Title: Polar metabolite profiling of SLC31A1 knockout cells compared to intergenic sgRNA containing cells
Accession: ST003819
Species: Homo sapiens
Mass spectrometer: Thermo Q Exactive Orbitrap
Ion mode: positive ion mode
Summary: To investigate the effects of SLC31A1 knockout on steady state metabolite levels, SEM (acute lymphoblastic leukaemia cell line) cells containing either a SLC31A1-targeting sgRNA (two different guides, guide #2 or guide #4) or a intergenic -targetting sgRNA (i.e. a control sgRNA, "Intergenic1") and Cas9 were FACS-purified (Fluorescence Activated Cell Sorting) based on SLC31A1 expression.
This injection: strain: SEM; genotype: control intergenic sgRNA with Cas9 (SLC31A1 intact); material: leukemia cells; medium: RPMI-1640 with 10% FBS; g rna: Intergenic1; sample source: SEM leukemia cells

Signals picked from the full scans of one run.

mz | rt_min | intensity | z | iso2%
84.963 | 18.11 | 2.5e5 | - | -
886.763 | 18.11 | 2.2e5 | - | -
296.051 | 18.11 | 2.0e5 | - | -
572.805 | 18.11 | 1.8e5 | - | -
633.849 | 18.11 | 1.7e5 | - | -
312.907 | 18.11 | 1.3e5 | - | -
418.871 | 18.11 | 1.3e5 | - | -
946.791 | 18.11 | 1.2e5 | - | -
716.828 | 18.13 | 1.1e6 | 1 | -
698.791 | 18.13 | 1.1e6 | 1 | -
354.895 | 18.13 | 9.0e5 | - | -
738.810 | 18.13 | 9.0e5 | 1 | -
800.810 | 18.13 | 7.6e5 | 1 | -
764.736 | 18.13 | 6.9e5 | - | -
720.774 | 18.13 | 6.8e5 | - | -
169.980 | 18.13 | 6.4e5 | - | -
698.764 | 18.13 | 5.5e5 | - | -
398.884 | 18.13 | 5.4e5 | - | -
711.755 | 18.13 | 4.4e5 | - | -
252.025 | 18.13 | 4.0e5 | - | -
643.837 | 18.13 | 3.5e5 | - | -
665.819 | 18.13 | 3.0e5 | - | -
667.792 | 18.13 | 2.9e5 | - | -
209.972 | 18.13 | 2.7e5 | - | -
539.847 | 18.13 | 2.5e5 | - | -
466.841 | 18.13 | 2.5e5 | - | -
948.764 | 18.13 | 2.5e5 | - | -
519.839 | 18.13 | 2.5e5 | - | -
729.791 | 18.13 | 1.9e5 | - | -
833.783 | 18.13 | 1.8e5 | - | -
140.068 | 18.13 | 1.8e5 | - | -
656.800 | 18.13 | 1.7e5 | - | -
435.854 | 18.13 | 1.6e5 | - | -
320.904 | 18.13 | 1.6e5 | - | -
897.755 | 18.13 | 1.5e5 | - | -
674.835 | 18.13 | 1.3e5 | - | -
466.856 | 18.13 | 1.3e5 | - | -
932.701 | 18.13 | 1.2e5 | - | -
771.781 | 18.13 | 1.1e5 | - | -
626.289 | 18.13 | 1.1e5 | - | -
848.717 | 18.13 | 1.0e5 | - | -
906.774 | 18.15 | 6.8e5 | 1 | -
782.773 | 18.15 | 4.8e5 | - | -
694.846 | 18.15 | 4.5e5 | - | -
731.750 | 18.15 | 4.2e5 | - | -
727.818 | 18.15 | 3.1e5 | - | -
780.800 | 18.15 | 3.0e5 | - | -
784.733 | 18.15 | 2.9e5 | - | -
853.791 | 18.15 | 2.5e5 | - | -
213.146 | 18.15 | 2.3e5 | - | -
718.800 | 18.15 | 2.3e5 | - | -
709.782 | 18.15 | 2.2e5 | - | -
550.838 | 18.15 | 2.1e5 | - | -
687.800 | 18.15 | 1.9e5 | - | -
937.774 | 18.15 | 1.8e5 | - | -
870.700 | 18.15 | 1.8e5 | - | -
601.847 | 18.15 | 1.7e5 | - | -
910.720 | 18.15 | 1.4e5 | - | -
105.042 | 18.15 | 1.4e5 | - | -
206.943 | 18.15 | 1.4e5 | - | -
526.831 | 18.15 | 1.3e5 | - | -
171.099 | 18.15 | 1.2e5 | - | -
128.960 | 18.17 | 9.7e5 | - | -
420.866 | 18.17 | 9.3e5 | - | -
804.757 | 18.17 | 4.1e5 | - | -
696.818 | 18.17 | 3.4e5 | - | -
286.928 | 18.17 | 2.8e5 | - | -
541.819 | 18.17 | 2.8e5 | - | -
895.782 | 18.17 | 2.5e5 | - | -
358.918 | 18.17 | 2.5e5 | - | -
634.818 | 18.17 | 2.4e5 | - | -
707.809 | 18.17 | 2.3e5 | - | -
603.819 | 18.17 | 2.3e5 | - | -
950.736 | 18.17 | 2.2e5 | - | -
645.809 | 18.17 | 2.1e5 | - | -
477.845 | 18.17 | 2.0e5 | - | -
157.083 | 18.17 | 1.9e5 | - | -
659.776 | 18.17 | 1.9e5 | - | -
378.878 | 18.17 | 1.8e5 | - | -
234.933 | 18.17 | 1.8e5 | - | -
758.818 | 18.17 | 1.6e5 | - | -
235.015 | 18.17 | 1.6e5 | - | -
464.856 | 18.17 | 1.6e5 | - | -
969.776 | 18.17 | 1.3e5 | - | -
275.034 | 18.17 | 1.3e5 | - | -
440.943 | 18.17 | 1.2e5 | - | -
862.808 | 18.17 | 1.2e5 | - | -
128.994 | 18.19 | 6.3e5 | - | -
742.756 | 18.19 | 3.5e5 | - | -
605.791 | 18.19 | 3.5e5 | - | -
128.944 | 18.19 | 3.2e5 | - | -
844.772 | 18.19 | 2.5e5 | - | -
84.963 | 18.19 | 2.2e5 | - | -
740.782 | 18.19 | 1.8e5 | - | -
842.800 | 18.19 | 1.3e5 | - | -
140.971 | 18.21 | 4.8e5 | - | -
319.903 | 18.21 | 2.5e5 | - | -
73.065 | 18.21 | 2.1e5 | - | -
253.059 | 18.21 | 2.0e5 | - | -
413.860 | 18.21 | 1.9e5 | - | -
104.008 | 18.21 | 1.9e5 | - | -
593.831 | 18.21 | 1.8e5 | - | -
954.681 | 18.21 | 1.8e5 | - | -
297.921 | 18.21 | 1.6e5 | - | -
855.763 | 18.21 | 1.5e5 | - | -
128.991 | 18.23 | 7.3e5 | - | -
561.828 | 18.23 | 2.1e5 | - | -
465.885 | 18.23 | 1.6e5 | - | -
235.011 | 18.23 | 1.3e5 | - | -
292.908 | 18.25 | 1.3e5 | - | -
236.072 | 18.27 | 1.9e5 | - | -
128.915 | 18.29 | 5.8e5 | - | -
180.964 | 18.29 | 4.9e5 | - | -
84.911 | 18.33 | 1.6e5 | - | -
228.007 | 18.36 | 2.2e5 | - | -
160.181 | 18.36 | 1.7e5 | - | -
568.783 | 18.40 | 1.9e5 | - | -
674.747 | 18.40 | 1.2e5 | - | -
356.855 | 18.42 | 6.4e5 | - | -
462.820 | 18.42 | 3.4e5 | - | -
502.812 | 18.42 | 2.0e5 | - | -
334.873 | 18.42 | 1.7e5 | - | -
608.776 | 18.42 | 1.1e5 | - | -
184.920 | 18.44 | 6.8e5 | - | -
396.848 | 18.44 | 5.0e5 | - | -
268.902 | 18.44 | 1.3e5 | - | -
440.838 | 18.44 | 1.2e5 | - | -
224.912 | 18.44 | 1.1e5 | - | -
478.794 | 18.46 | 2.7e5 | - | -
584.757 | 18.46 | 1.3e5 | - | -
518.786 | 18.46 | 1.3e5 | - | -
418.856 | 18.46 | 1.1e5 | - | -
372.829 | 18.48 | 3.8e5 | - | -
412.822 | 18.48 | 3.1e5 | - | -
162.899 | 18.50 | 9.7e5 | - | -
306.858 | 18.50 | 6.4e5 | - | -
494.768 | 18.50 | 1.8e5 | - | -
350.847 | 18.50 | 1.1e5 | - | -
308.856 | 18.50 | 1.1e5 | - | -
266.865 | 18.52 | 8.6e5 | - | -
200.894 | 18.52 | 4.5e5 | - | -
428.796 | 18.52 | 2.2e5 | - | -
268.863 | 18.52 | 1.2e5 | - | -
80.954 | 18.52 | 1.0e5 | - | -
322.832 | 18.54 | 4.5e5 | - | -
388.803 | 18.54 | 2.9e5 | - | -
444.770 | 18.54 | 1.6e5 | - | -
510.742 | 18.54 | 1.5e5 | - | -
366.821 | 18.54 | 1.1e5 | - | -
526.716 | 18.56 | 1.4e5 | - | -
282.839 | 18.61 | 8.5e5 | - | -
338.806 | 18.61 | 3.9e5 | - | -
404.777 | 18.61 | 2.1e5 | - | -
284.837 | 18.61 | 1.8e5 | - | -
243.980 | 18.63 | 7.9e5 | - | -
96.928 | 18.63 | 4.6e5 | - | -
216.868 | 18.63 | 3.0e5 | - | -
198.923 | 18.63 | 2.8e5 | - | -
300.811 | 18.63 | 1.7e5 | - | -
245.979 | 18.63 | 1.1e5 | - | -
232.040 | 18.63 | 1.1e5 | - | -
340.804 | 18.63 | 1.0e5 | - | -
298.813 | 18.65 | 6.0e5 | - | -
332.162 | 18.65 | 3.5e5 | - | -
421.173 | 18.65 | 1.6e5 | 1 | -
210.089 | 18.67 | 1.8e5 | - | -
277.095 | 18.69 | 2.7e5 | 1 | 15
314.787 | 18.69 | 1.7e5 | - | -
382.795 | 18.69 | 1.1e5 | - | -
354.779 | 18.71 | 2.5e5 | - | -
420.751 | 18.71 | 1.9e5 | - | -
460.744 | 18.71 | 1.3e5 | - | -
184.073 | 18.77 | 1.2e5 | - | -
306.858 | 18.91 | 4.2e5 | - | -
412.822 | 18.95 | 1.2e5 | - | -
372.829 | 18.97 | 1.9e5 | - | -
250.891 | 19.01 | 4.6e5 | - | -
290.884 | 19.05 | 3.6e5 | - | -
356.855 | 19.05 | 1.6e5 | - | -
234.918 | 19.07 | 2.5e5 | - | -
168.946 | 19.07 | 1.4e5 | - | -
274.910 | 19.09 | 1.9e5 | - | -
168.069 | 19.24 | 1.2e5 | - | -
173.117 | 19.26 | 1.4e5 | - | -
173.137 | 19.26 | 1.1e5 | - | -
193.134 | 19.28 | 1.8e5 | 1 | -
228.196 | 19.32 | 2.2e5 | - | -
74.096 | 19.42 | 2.2e5 | - | -
390.877 | 19.44 | 1.2e5 | - | -
186.944 | 19.44 | 1.1e5 | - | -
277.199 | 19.54 | 2.2e5 | 1 | -
172.133 | 19.56 | 1.0e6 | - | -
209.069 | 19.61 | 1.9e5 | - | -
383.217 | 19.61 | 1.2e5 | - | -
212.103 | 19.71 | 1.3e5 | - | -
213.094 | 19.73 | 1.1e5 | - | -
241.154 | 19.75 | 2.5e5 | 1 | -
214.091 | 19.77 | 1.0e6 | - | -
146.165 | 19.77 | 9.9e5 | - | -
296.926 | 19.77 | 2.2e5 | - | -
129.139 | 19.77 | 2.1e5 | - | -
374.903 | 19.79 | 3.8e5 | - | -
202.922 | 19.79 | 1.0e5 | - | -
155.107 | 19.81 | 2.3e5 | - | -
452.880 | 19.81 | 1.3e5 | - | -
190.107 | 19.83 | 3.8e5 | - | -
351.937 | 19.83 | 2.8e5 | - | -
438.840 | 19.83 | 1.3e5 | - | -
97.991 | 19.83 | 1.2e5 | - | -
221.017 | 19.83 | 1.1e5 | - | -
297.960 | 19.85 | 2.2e5 | - | -
161.096 | 19.85 | 1.6e5 | - | -
175.119 | 19.85 | 1.2e5 | - | -
233.967 | 19.87 | 1.1e5 | - | -
375.937 | 19.89 | 2.0e5 | - | -
214.099 | 19.89 | 1.8e5 | - | -
139.018 | 19.89 | 1.8e5 | - | -
313.175 | 19.89 | 1.5e5 | - | -
143.040 | 19.93 | 7.6e5 | - | -
164.067 | 19.93 | 2.3e5 | 1 | -
316.188 | 19.93 | 2.1e5 | - | -
212.106 | 19.93 | 1.6e5 | - | -
261.121 | 19.95 | 3.2e5 | - | -
197.017 | 19.95 | 2.6e5 | - | -
273.960 | 19.95 | 1.4e5 | - | -
378.900 | 19.95 | 1.2e5 | - | -
400.243 | 19.95 | 1.2e5 | - | -
123.040 | 19.97 | 3.6e5 | - | -
193.095 | 19.97 | 3.5e5 | - | -
194.118 | 19.97 | 2.9e5 | - | -
235.080 | 19.97 | 2.0e5 | 1 | -
86.060 | 19.97 | 2.0e5 | - | -
212.087 | 19.97 | 1.7e5 | - | -
405.199 | 19.97 | 1.6e5 | 1 | -
256.983 | 19.97 | 1.3e5 | - | -
